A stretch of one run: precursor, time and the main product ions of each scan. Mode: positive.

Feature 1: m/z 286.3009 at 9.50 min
strong (>30%): 183.103 208.141 220.934 242.150 243.126 247.177 250.162 263.909 268.301 284.296
medium (5-30%): 207.135 218.897 233.143 260.124 284.331

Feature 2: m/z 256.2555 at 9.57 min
strong (>30%): 123.078 128.978 129.068 133.076 133.106 134.974 136.117 145.102 156.020 165.159 187.159 188.983 189.164 191.166 198.045 207.177 223.142 227.885 233.051 236.164 243.064 254.070

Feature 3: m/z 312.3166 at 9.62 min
strong (>30%): 135.048 141.131 158.975 173.015 199.009 205.160 219.108 227.236 235.125 270.266 293.251 296.257 309.207 309.900 310.135 310.310

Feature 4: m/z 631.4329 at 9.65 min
strong (>30%): 158.961 226.952 279.191 362.930 375.250 424.894 430.910 498.895 628.399 629.457 629.854
medium (5-30%): 185.133 280.205 287.169 343.186 357.237 437.146 459.306 545.245 559.265 560.758 629.397

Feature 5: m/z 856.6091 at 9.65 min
strong (>30%): 854.635
medium (5-30%): 144.080 164.109 177.937 207.991 216.966 255.976 265.861 275.149 294.945 301.165 382.206 395.189 433.073 448.920 494.584 641.679 642.689 769.532 790.250 853.538 853.629

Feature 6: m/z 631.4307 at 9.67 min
strong (>30%): 158.962 226.955 262.268 362.929 376.249 430.917 498.910 628.388
medium (5-30%): 119.084 207.172 254.292 279.195 288.922 377.258 389.218 484.277 507.802 515.910 523.255 589.434 628.426 628.889

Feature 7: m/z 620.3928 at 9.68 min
strong (>30%): 158.208 226.953 235.140 255.143 255.172 294.213 317.128 335.062 367.325 391.275 459.209 485.223 532.404 560.071 563.288 609.426 617.361 617.448 617.502 617.871 618.409 618.544

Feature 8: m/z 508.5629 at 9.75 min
strong (>30%): 226.951 254.955 256.298 284.104 306.894 385.258 415.878 431.385 439.152 450.773 457.520 459.515 463.384 484.201 492.553 506.568

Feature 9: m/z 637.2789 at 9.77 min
strong (>30%): 226.950 430.917 559.270 560.274 619.290 620.287 635.450
medium (5-30%): 158.964 296.943 362.922 430.981 431.907 473.242 487.241 499.112 514.226 561.266 561.617 587.268 589.270 620.341 633.443

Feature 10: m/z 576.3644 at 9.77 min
strong (>30%): 133.089 158.962 175.071 226.952 235.128 271.098 298.175 306.895 310.167 341.346 358.160 369.892 380.283 436.215 442.870 465.087 494.123 495.287 507.129 565.392 573.901 574.392

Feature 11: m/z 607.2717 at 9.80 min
strong (>30%): 547.271 548.272
medium (5-30%): 431.189 433.234 447.218 459.219 460.222 461.234 462.233 473.233 487.241 492.252 494.264 505.223 506.219 519.240 549.277 575.268 577.261 578.253 579.282
weak (<5%): 506.254

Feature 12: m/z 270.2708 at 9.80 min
strong (>30%): 111.117 135.002 167.111 175.113 182.081 188.113 231.153 248.169 251.191 252.263 254.867 268.098

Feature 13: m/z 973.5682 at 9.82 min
strong (>30%): 629.273 630.273
medium (5-30%): 226.951 631.276 632.283 702.849
weak (<5%): 372.945 430.914 430.948 444.168 498.905 629.584 630.370 768.770 838.842

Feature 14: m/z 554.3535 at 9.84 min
strong (>30%): 129.028 134.088 200.949 226.955 270.279 273.183 279.203 296.234 301.207 314.246 402.294 413.710 487.167 509.341 533.456 536.328 543.356 543.885 551.354 551.405 551.897 552.395

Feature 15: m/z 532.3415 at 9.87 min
strong (>30%): 181.121 206.968 226.953 243.148 275.203 320.186 363.999 395.225 395.727 397.237 403.353 417.215 424.310 465.216 496.351 513.346 521.364 521.866 529.309 529.387 529.579 529.879

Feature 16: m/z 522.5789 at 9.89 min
strong (>30%): 123.115 233.179 249.918 252.876 270.320 275.196 285.811 301.286 310.212 320.880 321.862 323.102 388.840 430.291 458.036 485.788 500.580 506.528 516.543 519.346 520.240 520.582

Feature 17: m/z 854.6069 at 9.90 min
strong (>30%): 136.049 158.963 216.015 226.960 237.152 282.129 346.246 362.917 374.087 397.840 430.933 465.228 466.504 494.569 558.861 567.826 612.640 640.689 750.424 825.208 852.591 852.633

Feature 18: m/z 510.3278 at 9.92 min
strong (>30%): 508.578
medium (5-30%): 67.900 133.098 136.077 158.974 175.136 215.143 226.956 238.908 243.091 306.887 372.172 442.868 489.007 492.552 497.937 501.880 507.145 507.226 507.302 507.337 507.809

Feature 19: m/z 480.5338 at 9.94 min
strong (>30%): 207.119 252.837 254.837 258.280 278.942 279.186 301.124 368.322 371.244 385.375 435.379 441.391 474.229 478.337 478.673

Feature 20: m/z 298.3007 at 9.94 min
strong (>30%): 142.935 184.892 219.769 252.875 255.915 256.263 257.270 277.137 296.264

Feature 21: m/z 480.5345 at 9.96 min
strong (>30%): 155.005 166.101 254.295 257.082 278.215 279.195 297.128 301.172 330.813 445.805 450.245 477.303 477.346 477.377 477.790 478.342

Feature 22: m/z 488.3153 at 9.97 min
strong (>30%): 95.090 177.054 182.091 208.060 216.928 261.958 280.203 285.989 351.203 352.215 362.928 418.154 423.986 430.910 450.837 470.415 485.356 485.391 486.378 486.497

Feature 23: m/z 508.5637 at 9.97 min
strong (>30%): 162.908 193.191 205.046 226.946 256.298 270.305 284.289 287.152 301.176 302.175 303.151 326.800 372.180 374.380 427.221 439.149 441.291 456.708 468.978 478.773 482.936 506.561

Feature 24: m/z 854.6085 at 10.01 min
strong (>30%): 64.049 149.099 216.968 226.961 242.932 243.004 301.176 306.901 308.888 370.868 425.236 430.918 446.817 547.450 566.887 583.877 612.638 714.070 716.641 788.176 852.435 852.623

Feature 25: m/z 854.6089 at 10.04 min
strong (>30%): 47.983 156.112 158.966 165.092 214.978 216.973 226.951 227.960 243.936 288.918 444.870 494.570 498.903 531.866 552.229 578.843 612.653 613.633 851.576 851.642 852.557 852.621

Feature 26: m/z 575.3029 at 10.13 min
strong (>30%): 135.046 166.088 226.953 248.090 371.163 404.313 405.310 442.871 539.344 540.350 573.395
medium (5-30%): 134.060 294.097 301.173 353.277 406.316 412.170 480.264 494.574 528.393 569.754 571.360

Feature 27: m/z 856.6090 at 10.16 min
strong (>30%): 854.637
medium (5-30%): 158.966 216.969 224.990 465.217 612.644 613.645 763.600
weak (<5%): 136.049 214.973 226.947 295.953 425.340 495.297 523.602 530.872 583.273 702.880 721.463 721.773 852.620 853.618

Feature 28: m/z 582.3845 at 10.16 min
strong (>30%): 158.963 216.905 225.103 226.945 262.888 263.198 272.197 294.927 302.107 308.887 309.897 332.892 368.853 382.865 442.862 446.870 517.373 519.212 520.578 571.423 579.352 579.510

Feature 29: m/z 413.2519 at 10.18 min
strong (>30%): 145.099 165.016 245.063 301.166 302.141 307.376 331.904 333.033 333.229 343.126 343.220 371.360 375.401 395.375 396.365 410.472 411.233 411.318 411.482

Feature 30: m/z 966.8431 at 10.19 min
strong (>30%): 494.566 495.568
medium (5-30%): 495.298 496.302 496.569
weak (<5%): 158.960

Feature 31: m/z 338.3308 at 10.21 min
strong (>30%): 121.103 153.165 156.141 303.303 304.304 321.314 322.318
medium (5-30%): 110.101 111.084 134.060 151.147 170.163 181.193 186.791 237.220 238.226 240.236 251.242 254.245 261.260 296.292 336.323

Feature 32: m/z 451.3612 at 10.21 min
strong (>30%): 109.097 133.101 158.960 229.230 242.251 256.269 324.911 339.363 354.373 356.324 379.162 413.264 417.861 448.263

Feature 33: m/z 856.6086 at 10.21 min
strong (>30%): 854.639
medium (5-30%): 135.081 158.967 214.972 216.969 225.007 226.950 227.957 252.883 362.926 397.217 430.905 432.275 456.836 488.859 494.565 555.385 612.644 613.640 640.672 642.680 702.862

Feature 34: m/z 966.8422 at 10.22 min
strong (>30%): 494.566 495.568
medium (5-30%): 158.957 226.951 242.924 352.899 362.447 362.924 379.961 431.915 471.897 494.290 495.282 498.921 541.205 579.379 666.112 674.619 769.775 828.800 853.871 962.814

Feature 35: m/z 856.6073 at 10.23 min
strong (>30%): 612.639 854.636
medium (5-30%): 223.127 226.949 235.131 243.943 298.863 374.230 394.817 404.913 414.220 430.913 442.426 494.567 511.283 561.183 613.639 618.390 640.675 641.677 789.854 852.592

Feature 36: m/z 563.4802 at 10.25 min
strong (>30%): 157.171 158.966 226.953 229.109 336.258 339.891 342.321 362.919 390.271 430.914 480.257 495.380 504.244 532.245
medium (5-30%): 173.083 210.008 288.926 379.833 499.326 506.264 529.817 548.489

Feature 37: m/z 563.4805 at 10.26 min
strong (>30%): 158.965 222.118 226.953 331.850 357.155 362.926 430.917 528.224 528.339 531.394 552.379 561.286 561.392
medium (5-30%): 250.120 359.755 422.959 481.076 489.228 504.234 532.349 560.331 561.797

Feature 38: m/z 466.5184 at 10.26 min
strong (>30%): 65.045 134.095 160.134 188.102 226.951 236.975 242.292 271.308 300.072 334.403 351.200 411.290 419.279 463.265 464.229

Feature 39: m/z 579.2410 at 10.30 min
strong (>30%): 90.978 127.140 177.133 216.923 226.950 231.196 242.850 253.018 271.321 308.892 413.747 417.301 480.552 487.224 503.242 503.376 510.352 533.263 535.257 576.876 577.320 577.390

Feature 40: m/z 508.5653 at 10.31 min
strong (>30%): 158.965 225.105 226.947 242.282 256.298 306.832 320.878 374.218 419.845 439.162 441.338 442.872 446.150 460.173 464.134 467.351 467.837 476.308 492.553 505.338 505.405 506.574

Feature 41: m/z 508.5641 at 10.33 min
strong (>30%): 90.974 171.062 190.869 226.946 228.946 238.905 242.924 243.980 252.873 256.305 284.292 297.011 330.987 371.162 413.265 419.123 438.183 442.145 502.920 505.328 506.537 506.578

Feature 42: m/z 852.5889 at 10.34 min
strong (>30%): 158.965 214.973 226.952 243.003 410.172 495.069 580.831 612.641 613.646 640.669 641.685 736.548
medium (5-30%): 146.072 235.182 306.899 329.237 447.905 498.920 610.630 651.727 652.855 759.857

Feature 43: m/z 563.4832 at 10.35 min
strong (>30%): 226.951 362.927 430.911 504.255 561.401
medium (5-30%): 116.069 158.967 216.919 228.946 271.311 288.919 314.220 323.238 395.232 463.427 492.178 532.880 560.351 560.383 560.869 561.236 561.363

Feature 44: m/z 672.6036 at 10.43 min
strong (>30%): 107.086 109.064 151.116 226.950 227.000 231.226 252.879 293.125 325.001 350.246 362.910 472.900 474.477 495.557 499.299 515.901 582.233 605.031 650.635 652.439 669.589 669.924

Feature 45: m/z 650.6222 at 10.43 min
strong (>30%): 266.285 284.297 285.301 352.839 378.905 632.635 633.635 647.424 647.476
medium (5-30%): 158.961 226.941 250.734 255.289 267.287 281.241 286.346 333.199 366.375 367.393 379.916 447.930 634.643

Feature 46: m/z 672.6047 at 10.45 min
strong (>30%): 45.043 158.964 184.100 226.948 229.076 282.279 300.291 319.314 362.923 366.916 402.885 404.896 487.342 537.914 606.844 650.666 668.656 669.479 669.649 669.949 670.454 670.658

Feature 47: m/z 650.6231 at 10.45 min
strong (>30%): 266.282 284.293 614.629 632.634 633.634 647.439
medium (5-30%): 83.070 111.081 254.285 280.803 282.313 283.267 285.298 294.945 374.226 379.923 433.368 533.074 582.718 632.579 634.642 648.438

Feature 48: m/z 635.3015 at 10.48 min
strong (>30%): 226.952 362.927 533.255 575.302 593.275 594.281
medium (5-30%): 158.964 430.913 459.222 461.235 462.241 498.892 518.249 534.253 534.312 549.283 565.267 576.307 592.304 595.281 596.275 633.415

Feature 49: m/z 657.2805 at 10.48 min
strong (>30%): 226.950 252.876 539.240 540.240
medium (5-30%): 279.186 305.060 382.288 389.167 413.172 444.269 456.842 480.128 524.242 524.828 537.230 539.315 555.225 583.225 615.257 620.410 654.659 655.683

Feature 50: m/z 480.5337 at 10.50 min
strong (>30%): 90.976 136.056 226.952 228.268 242.294 268.306 286.760 325.183 344.943 371.172 381.350 390.188 412.181 414.118 477.342 478.198

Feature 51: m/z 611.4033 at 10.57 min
strong (>30%): 135.057 200.956 226.952 272.192 309.881 322.872 336.924 349.299 362.923 373.074 378.913 387.311 404.911 442.878 472.892 472.946 488.334 556.871 576.383 600.919 608.944 609.678

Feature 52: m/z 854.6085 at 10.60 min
strong (>30%): 216.966 226.952 494.561 612.643 613.657 851.598 852.607
medium (5-30%): 136.054 214.967 234.886 244.998 362.926 388.860 442.902 480.778 498.911 566.886 583.868 690.621 838.852 838.932 851.800

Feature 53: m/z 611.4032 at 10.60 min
strong (>30%): 125.985 158.962 252.887 265.968 271.153 283.316 338.978 444.856 472.903 527.071 530.411 573.325 576.387 576.876 582.909 607.431 608.010 608.854 608.947 609.346 609.435 609.723

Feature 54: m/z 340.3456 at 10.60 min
strong (>30%): 68.097 107.055 130.085 131.124 166.109 215.894 240.223 271.314 272.111 275.242 315.053 322.347 338.335

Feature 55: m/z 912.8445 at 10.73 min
strong (>30%): 226.954 494.563 495.569
medium (5-30%): 158.967 216.966 228.955 272.291 362.923 369.166 418.944 421.261 430.922 432.916 496.579 522.615 523.592 543.397 570.841 592.811 651.660 779.075 909.644

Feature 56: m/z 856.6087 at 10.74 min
strong (>30%): 854.637
medium (5-30%): 226.954 438.504 439.505 612.640 613.645 640.677 853.618
weak (<5%): 158.963 214.967 216.966 242.930 242.998 362.930 430.921 441.297 494.566 522.601 614.641 651.865 690.631 691.661

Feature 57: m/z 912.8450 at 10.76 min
strong (>30%): 494.565 495.568
medium (5-30%): 158.962 216.950 226.950 228.958 263.128 265.134 292.937 430.913 438.501 496.574 522.592 605.902 641.123 662.701 673.625 690.621 908.812 909.637 909.677 910.645

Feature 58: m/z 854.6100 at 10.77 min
strong (>30%): 158.969 214.971 216.967 226.956 362.929 430.917 438.500 494.559 495.578 522.595 566.894 612.648 852.617
medium (5-30%): 136.047 146.071 441.295 610.646 716.679 719.851 850.589 851.567 851.620

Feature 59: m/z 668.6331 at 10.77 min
strong (>30%): 226.954 264.269 282.279 283.253 300.291 312.293 362.935 368.383 498.900 508.721 613.529 634.880 650.640 651.641
medium (5-30%): 270.281 270.973 283.317 294.875 340.989 363.957 404.201 430.920

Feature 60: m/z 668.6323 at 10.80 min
strong (>30%): 158.962 226.952 264.269 294.940 300.289 368.389 430.919 478.830 650.638
medium (5-30%): 116.110 200.950 210.969 227.960 362.935 395.944 417.755 454.249 632.611 648.649 651.650 652.658 665.405

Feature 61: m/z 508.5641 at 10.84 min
strong (>30%): 145.025 164.074 184.890 206.173 238.910 242.295 251.157 283.713 284.323 285.314 302.982 306.898 371.162 373.041 439.150 441.295 442.866 453.821 474.308 505.289 505.566 506.566

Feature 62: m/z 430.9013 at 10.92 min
strong (>30%): 226.952
medium (5-30%): 146.065 158.966 252.879 276.177 294.939 320.862 428.236 428.303 429.249 429.317
weak (<5%): 121.101 149.128 202.917 250.879 288.313 310.173 354.771 355.787 362.926 388.217 427.065

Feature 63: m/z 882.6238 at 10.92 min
strong (>30%): 880.649
medium (5-30%): 158.962 200.954 214.969 216.925 226.949 226.982 235.131 242.924 243.930 268.108 335.226 469.341 495.557 522.608 596.840 637.657 638.664 672.645 691.654 878.630 879.647

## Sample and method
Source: Cyanobacteria
Mass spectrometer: maXis
Preparation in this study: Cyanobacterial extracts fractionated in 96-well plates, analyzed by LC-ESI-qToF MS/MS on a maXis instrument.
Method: LC-ESI-qToF MS/MS, maXis
Title: Cyanobacteria
